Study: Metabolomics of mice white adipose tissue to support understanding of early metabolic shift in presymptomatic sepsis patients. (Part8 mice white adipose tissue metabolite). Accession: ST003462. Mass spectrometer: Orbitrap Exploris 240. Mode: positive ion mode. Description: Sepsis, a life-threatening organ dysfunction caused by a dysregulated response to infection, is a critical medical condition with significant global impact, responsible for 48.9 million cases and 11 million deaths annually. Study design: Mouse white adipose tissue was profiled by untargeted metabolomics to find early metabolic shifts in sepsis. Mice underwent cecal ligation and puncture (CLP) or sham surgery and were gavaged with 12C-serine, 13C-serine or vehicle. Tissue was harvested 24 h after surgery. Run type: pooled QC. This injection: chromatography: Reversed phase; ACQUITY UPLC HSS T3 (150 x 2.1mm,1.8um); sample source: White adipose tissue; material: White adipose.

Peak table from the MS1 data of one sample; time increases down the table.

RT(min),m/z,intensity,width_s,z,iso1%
10.95,422.311,8.6e4,7,-,-
10.95,343.296,8.6e4,26,-,-
10.96,540.447,5.1e5,5,1,27
10.96,399.358,5.0e5,5,1,26
10.96,820.600,1.3e5,3,-,-
10.96,514.377,1.1e5,10,2,59
10.96,421.340,1.0e5,3,-,-
10.97,584.437,2.1e5,6,-,-
10.97,558.403,1.0e5,14,-,-
10.97,658.510,9.8e4,16,-,-
10.97,461.363,9.6e4,21,-,-
10.97,223.169,9.3e4,22,-,-
10.97,536.390,9.1e4,9,2,63
10.97,267.231,8.2e4,49,-,-
10.97,139.075,8.1e4,10,-,-
10.98,776.574,2.0e5,5,1,48
10.98,468.289,1.3e5,4,-,-
10.99,529.332,8.4e5,6,2,66
10.99,564.359,9.2e4,55,-,-
10.99,587.868,8.2e4,17,-,-
10.99,213.160,7.7e4,18,-,-
10.99,113.096,7.4e4,48,-,-
11.00,660.308,9.1e5,108,-,-
11.00,732.547,3.6e5,5,1,41
11.00,369.428,1.1e5,56,-,-
11.00,197.117,7.6e4,13,-,-
11.01,507.319,6.8e5,5,2,65
11.01,691.350,1.4e5,68,-,-
11.01,144.066,9.6e4,118,-,-
11.01,85.101,8.8e4,48,-,-
11.01,139.112,8.5e4,78,-,-
11.02,683.294,6.6e5,108,1,20
11.02,699.267,2.8e5,92,-,-
11.02,540.411,2.3e5,7,-,-
11.02,350.947,8.5e4,25,-,-
11.02,197.154,8.2e4,86,-,-
11.03,253.214,7.3e5,5,1,20
11.03,688.521,4.7e5,5,1,38
11.03,255.232,4.2e5,6,-,-
11.03,664.428,1.8e5,4,-,-
11.03,237.221,1.8e5,6,-,-
11.03,231.232,8.2e4,3,-,-
11.03,543.842,8.1e4,25,-,-
11.05,584.473,2.3e5,6,1,34
11.05,242.248,8.6e4,4,-,-
11.05,365.303,8.6e4,63,-,-
11.05,269.211,8.3e4,9,-,-
11.05,185.154,7.6e4,21,-,-
11.06,678.338,4.6e5,113,-,-
11.06,485.306,4.0e5,6,1,20
11.06,952.579,2.6e5,6,1,44
11.06,492.364,1.2e5,10,-,-
11.06,467.875,9.1e4,187,-,-
11.07,644.494,7.2e5,5,1,34
11.07,496.385,1.8e5,8,-,-
11.07,544.338,1.3e5,5,-,-
11.07,237.185,8.6e4,21,-,-
11.08,446.802,9.9e4,72,-,-
11.08,716.517,9.3e4,6,-,-
11.08,286.274,9.0e4,9,-,-
11.08,193.122,7.5e4,20,-,-
11.08,230.183,7.3e4,15,-,-
11.09,600.468,8.2e5,5,1,31
11.09,377.326,8.3e4,9,-,-
11.10,698.264,9.2e5,107,-,-
11.10,908.552,3.5e5,6,1,65
11.10,708.456,1.5e5,5,-,-
11.10,463.293,1.4e5,6,2,63
11.10,628.500,1.1e5,5,-,-
11.10,323.916,8.2e4,9,-,-
11.11,393.290,1.2e5,13,-,-
11.11,496.340,1.2e5,4,-,-
11.11,352.321,7.6e4,6,-,-
11.11,113.096,7.5e4,8,-,-
11.12,71.086,2.6e5,20,-,-
11.12,358.368,2.3e5,5,-,-
11.12,672.490,1.3e5,6,-,-
11.12,587.868,8.1e4,8,-,-
11.12,113.132,7.6e4,10,-,-
11.13,864.526,4.5e5,5,1,53
11.13,312.362,1.9e5,7,-,-
11.13,452.358,1.1e5,6,-,-
11.13,701.409,9.9e4,83,-,-
11.13,249.206,8.1e4,12,-,-
11.13,521.829,8.1e4,18,-,-
11.13,199.133,7.8e4,19,-,-
11.14,413.266,9.3e5,13,1,32
11.14,422.327,1.2e5,12,-,-
11.14,624.236,8.1e4,38,-,-
11.15,429.240,1.6e5,14,-,-
11.15,189.112,8.9e4,16,-,-
11.15,199.126,8.8e4,12,-,-
11.15,167.034,8.7e4,9,-,-
11.15,752.483,7.9e4,4,-,-
11.18,269.211,8.8e4,16,-,-
11.19,820.500,4.1e5,6,1,63
11.19,292.285,3.7e5,5,-,-
11.19,297.241,2.0e5,6,-,-
11.19,848.515,9.9e4,7,-,-
11.19,631.392,7.8e4,19,-,-
11.19,306.300,7.5e4,4,-,-
11.19,684.203,7.3e4,5,-,-
11.20,659.287,3.3e5,5,-,-
11.20,407.337,1.5e5,4,-,-
11.20,86.060,7.4e4,13,-,-
11.21,363.311,6.5e5,5,1,20
11.21,637.305,2.7e5,6,1,44
11.21,675.261,1.4e5,5,-,-
11.21,512.316,1.2e5,5,-,-
11.21,285.298,9.0e4,118,-,-
11.21,267.231,8.7e4,23,-,-
11.21,137.096,8.6e4,140,-,-
11.21,439.380,7.7e4,16,-,-
11.22,776.474,4.2e5,6,1,54
11.22,131.070,8.6e4,33,-,-
11.22,341.266,8.5e4,4,-,-
11.22,668.348,7.6e4,3,-,-
11.22,573.358,7.5e4,9,-,-
11.23,336.311,7.0e5,5,1,21
11.23,452.358,7.6e4,3,-,-
11.25,732.447,4.2e5,5,1,49
11.25,389.306,1.3e5,5,-,-
11.25,183.174,7.4e4,20,-,-
11.27,269.247,4.0e5,6,1,21
11.27,470.351,1.2e5,22,-,-
11.27,143.107,8.3e4,7,-,-
11.27,331.889,7.5e4,14,-,-
11.29,556.342,1.4e5,6,-,-
11.29,309.240,1.3e5,6,-,-
11.29,187.133,7.9e4,22,-,-
11.30,193.122,8.1e4,53,-,-
11.30,528.768,7.9e4,29,-,-
11.31,688.421,2.8e5,6,1,52
11.31,448.336,1.0e5,8,-,-
11.31,595.371,7.4e4,25,-,-
11.31,163.075,7.3e4,13,-,-
11.32,315.253,9.6e4,8,-,-
11.32,760.463,9.2e4,18,-,-
11.32,230.890,8.3e4,32,-,-
11.33,644.395,2.7e5,6,-,-
11.33,280.263,2.2e5,5,-,-
11.33,600.368,2.0e5,5,1,58
11.33,557.348,1.3e5,26,-,-
11.33,323.916,7.8e4,9,-,-
11.34,426.324,1.5e5,7,2,50
11.34,349.238,1.5e5,5,-,-
11.34,190.988,8.1e4,63,-,-
11.34,168.102,7.6e4,9,-,-
11.34,113.096,7.5e4,8,-,-
11.35,404.312,1.2e5,6,-,-
11.35,452.358,1.1e5,4,-,-
11.35,617.385,9.6e4,9,-,-
11.35,483.408,9.0e4,9,-,-
11.35,478.368,7.9e4,9,-,-
11.36,645.399,1.6e5,7,-,-
11.36,790.588,1.5e5,9,-,-
11.37,834.615,1.1e5,7,-,-
11.37,415.211,7.3e4,5,-,-
11.39,746.563,2.7e5,9,1,41
11.39,639.398,7.4e4,5,-,-
11.40,609.881,8.8e4,8,-,-
11.40,532.710,8.3e4,42,-,-
11.41,257.190,8.1e4,5,-,-
11.42,350.326,1.8e5,16,-,-
11.42,143.070,7.6e4,13,-,-
11.42,536.390,7.5e4,9,-,-
11.43,306.300,7.6e4,11,-,-
11.44,702.537,4.2e5,8,1,38
11.44,564.359,9.0e4,172,-,-
11.44,246.178,8.4e4,24,-,-
11.45,127.075,8.1e4,24,-,-
11.46,658.510,6.0e5,7,1,33
11.46,103.050,7.4e4,5,-,-
11.47,448.336,9.8e4,5,-,-
11.47,207.159,7.2e4,11,-,-
11.48,617.384,8.1e4,5,-,-
11.48,503.799,7.5e4,9,-,-
11.49,469.295,9.2e4,18,-,-
11.51,549.455,7.7e4,22,-,-
11.52,614.484,6.7e5,9,1,32
11.52,491.309,7.4e4,7,-,-
11.53,554.409,1.5e5,24,-,-
11.53,115.039,1.3e5,21,-,-
11.54,245.051,7.6e4,12,-,-
11.54,632.277,7.4e4,5,-,-
11.55,197.117,7.6e4,11,-,-
11.55,199.126,7.3e4,15,-,-
11.56,570.458,7.3e5,9,1,36
11.56,548.452,2.4e5,19,-,-
11.57,526.431,8.1e5,8,-,-
11.57,513.415,1.9e5,21,1,31
11.57,565.855,8.1e4,36,-,-
11.58,103.050,7.6e4,7,-,-
11.59,553.407,4.4e5,27,-,-
11.59,115.039,1.3e5,5,-,-
11.59,448.335,1.2e5,4,-,-
11.59,426.324,1.1e5,7,-,-
11.60,98.079,8.4e4,76,-,-
11.60,287.149,7.8e4,53,-,-
11.61,522.355,3.7e5,6,1,37
11.63,527.435,2.6e5,9,-,-
11.63,139.112,8.8e4,44,-,-
11.63,97.101,7.4e4,15,-,-
11.63,532.710,7.3e4,20,-,-
11.64,482.405,7.6e5,9,1,30
11.64,438.379,6.2e5,9,-,-
11.64,694.496,1.2e5,180,-,-
11.65,371.363,2.6e5,5,-,-
11.65,336.326,8.3e4,18,-,-
11.65,111.080,7.5e4,33,-,-
11.66,255.232,4.2e5,7,1,26
11.66,272.258,2.2e5,6,-,-
11.66,237.221,1.3e5,8,-,-
11.66,131.070,7.4e4,5,-,-
11.67,277.214,1.2e5,7,-,-
11.67,404.311,9.4e4,4,-,-
11.67,538.539,8.6e4,36,-,-
11.68,339.251,1.0e5,3,-,-
11.68,573.358,9.4e4,20,-,-
11.68,491.309,8.4e4,8,-,-
11.68,337.235,7.7e4,3,-,-
11.69,315.253,5.0e5,6,1,21
11.69,427.378,2.4e5,37,-,-
11.69,340.358,1.9e5,26,-,-
11.69,267.268,8.2e4,52,-,-
11.70,747.566,9.8e4,14,-,-
11.70,193.970,7.8e4,28,-,-
11.73,183.174,7.9e4,77,-,-
11.74,393.298,2.1e5,13,-,-
11.74,481.817,8.0e4,9,-,-
11.74,139.075,7.8e4,80,-,-
11.75,270.316,1.3e5,6,-,-
11.75,129.055,1.1e5,151,-,-
11.75,136.990,7.4e4,5,-,-
11.75,89.964,7.3e4,19,-,-
11.76,554.176,5.9e5,5,1,53
11.76,702.537,3.8e5,7,-,-
11.76,371.101,3.7e5,5,1,24
11.76,402.358,1.1e5,17,-,-
11.76,388.342,1.0e5,11,-,-
11.76,241.180,8.6e4,15,-,-
11.76,551.345,8.6e4,24,-,-
11.77,537.149,1.2e5,5,-,-
11.77,595.371,8.4e4,9,-,-
11.77,619.528,7.6e4,6,-,-
11.78,449.360,1.1e5,32,-,-
11.78,135.117,7.8e4,96,-,-
11.79,311.164,1.2e5,5,-,-
11.79,315.134,8.4e4,13,-,-
11.80,658.510,4.8e5,7,1,42
11.80,172.170,7.8e4,6,-,-
11.81,213.185,7.7e4,38,-,-
11.82,614.484,5.9e5,8,1,36
11.82,369.384,2.3e5,7,-,-
11.83,430.389,6.7e5,6,1,28
11.83,444.405,8.9e4,25,-,-
11.83,243.195,7.8e4,22,-,-
11.85,249.206,7.5e4,40,-,-
11.86,271.206,1.2e5,5,-,-
11.86,297.242,9.5e4,37,-,-
11.86,573.359,7.6e4,3,-,-
11.87,570.458,6.9e5,8,1,35
11.87,158.962,8.2e4,43,-,-
11.87,521.773,7.5e4,25,-,-
11.88,730.531,1.1e5,9,-,-
11.88,237.185,8.3e4,5,-,-
11.88,481.817,7.3e4,28,-,-
11.90,326.147,9.2e4,36,-,-
11.91,526.431,7.1e5,8,1,30
11.91,686.505,1.8e5,8,-,-
11.92,377.229,2.5e5,5,-,-
11.92,488.158,9.9e4,25,-,-
11.92,163.075,7.2e4,18,-,-
11.93,482.405,7.2e5,8,1,28
11.93,270.279,1.6e5,7,-,-
11.93,348.274,1.1e5,5,-,-
11.93,89.085,8.5e4,175,-,-
11.94,537.463,8.6e4,19,-,-
11.96,287.269,7.3e4,14,-,-
11.97,303.253,7.7e4,5,-,-
11.98,642.479,2.0e5,9,1,38
11.98,187.133,8.2e4,124,-,-
11.99,438.379,5.4e5,8,-,-
11.99,300.290,3.9e5,6,1,19
11.99,377.326,1.4e5,8,-,-
11.99,200.165,9.9e4,11,-,-
11.99,131.070,8.3e4,65,-,-
11.99,70.073,7.4e4,36,-,-
12.00,394.353,2.8e5,9,1,22
12.00,601.374,7.4e4,27,-,-
12.01,388.394,2.6e5,6,1,26
12.01,533.280,1.5e5,7,1,41
12.02,598.452,2.5e5,10,1,41
12.04,532.710,8.1e4,10,-,-
12.04,213.185,7.6e4,10,-,-
12.05,631.392,7.5e4,29,-,-
12.08,554.429,2.3e5,9,-,-
12.08,686.505,1.0e5,5,-,-
12.09,691.350,7.7e4,13,-,-
12.10,746.562,9.0e4,5,-,-
12.11,491.309,7.6e4,9,-,-
12.12,555.431,8.2e4,9,-,-
12.13,388.342,1.4e5,6,-,-
12.13,281.912,8.4e4,81,-,-
12.13,103.075,7.9e4,95,-,-
12.13,521.773,7.6e4,55,-,-
12.14,702.536,1.5e5,7,-,-
12.14,249.206,8.1e4,46,-,-
12.15,510.400,2.3e5,9,-,-
12.15,469.296,8.1e4,23,-,-
12.15,760.463,7.2e4,5,-,-
12.17,730.531,9.8e4,6,-,-
12.17,446.802,8.4e4,82,-,-
12.19,511.403,8.2e4,7,-,-
12.20,278.245,7.7e5,6,1,19
12.20,658.509,1.9e5,8,-,-
12.20,323.916,7.4e4,19,-,-
12.21,477.301,9.5e4,37,-,-
12.22,422.311,7.3e4,30,-,-
12.23,614.484,1.9e5,9,1,39
12.23,344.316,1.6e5,6,-,-
12.23,267.230,9.9e4,12,-,-
12.23,579.362,7.2e4,44,-,-
12.24,686.505,1.4e5,7,-,-
12.24,350.947,9.2e4,102,-,-
12.25,466.374,1.7e5,10,-,-
12.25,331.889,8.0e4,14,-,-
12.26,300.290,9.3e4,42,-,-
12.27,570.458,2.4e5,8,1,32
12.27,337.272,1.0e5,13,-,-
12.27,70.065,9.2e4,141,-,-
12.28,297.279,1.5e5,9,-,-
12.28,237.185,8.3e4,16,-,-
12.29,469.296,1.1e5,28,-,-
12.31,551.346,7.7e4,12,-,-
12.32,719.702,1.0e5,7,-,-
12.32,193.970,8.6e4,143,-,-
12.33,526.431,2.6e5,8,1,33
12.33,642.479,1.9e5,7,1,37
12.33,309.240,1.0e5,26,-,-
12.33,143.070,7.8e4,75,-,-
12.35,474.415,1.0e5,34,-,-
12.36,422.348,1.1e5,15,-,-
12.36,521.829,8.1e4,18,-,-
12.36,287.258,7.5e4,9,-,-
12.37,482.405,2.7e5,8,1,32
12.39,172.170,7.3e4,34,-,-
12.40,598.453,2.1e5,8,-,-
12.40,89.964,7.3e4,31,-,-
12.42,438.379,2.8e5,8,-,-
12.42,385.379,2.0e5,7,-,-
12.43,479.371,3.2e5,34,1,32
12.43,439.379,2.4e5,26,1,38
12.43,377.326,1.4e5,8,-,-
12.44,289.274,3.1e5,12,-,-
12.44,554.429,1.8e5,8,-,-
12.44,619.527,8.3e4,37,-,-
12.44,253.180,8.1e4,105,-,-
12.44,573.358,7.7e4,6,-,-
12.45,394.353,2.3e5,7,-,-
12.45,427.303,1.8e5,7,-,-
12.45,319.284,7.9e4,60,-,-
12.45,701.410,7.8e4,45,-,-
12.46,333.300,2.3e5,11,-,-
12.46,350.327,1.8e5,9,-,-
12.46,387.311,8.1e4,3,-,-
12.47,213.185,8.1e4,22,-,-
12.49,115.039,1.4e5,63,-,-
12.49,528.767,7.3e4,39,-,-
12.50,348.275,2.3e5,7,-,-
12.51,106.086,7.4e4,6,-,-
12.53,517.778,9.7e4,101,-,-
12.53,177.956,8.0e4,23,-,-
12.53,269.211,7.9e4,70,-,-
12.53,297.082,7.6e4,5,-,-
12.53,225.185,7.2e4,12,-,-
12.54,510.400,1.7e5,9,1,32
12.54,190.988,7.5e4,45,-,-
12.54,632.277,7.2e4,6,-,-
12.55,543.842,7.6e4,40,-,-
12.55,127.112,7.3e4,14,-,-
12.58,760.580,1.0e5,14,-,-
12.58,200.165,8.3e4,15,-,-
12.60,716.552,1.6e5,11,1,42
12.61,466.374,1.3e5,9,-,-
12.61,359.243,7.9e4,52,-,-
12.61,243.195,7.5e4,45,-,-
12.61,587.868,7.2e4,11,-,-
12.62,653.407,7.7e4,11,-,-
12.62,369.384,7.5e4,14,-,-
12.63,197.154,7.6e4,62,-,-
12.63,521.829,7.4e4,7,-,-
12.67,672.526,2.4e5,12,1,38
12.68,193.159,7.4e4,23,-,-
12.69,153.127,7.7e4,46,-,-
12.70,668.688,1.1e5,5,-,-
12.71,628.499,3.3e5,13,1,36
12.71,115.039,1.1e5,9,-,-
12.71,691.351,7.8e4,7,-,-
12.71,269.211,7.7e4,12,-,-
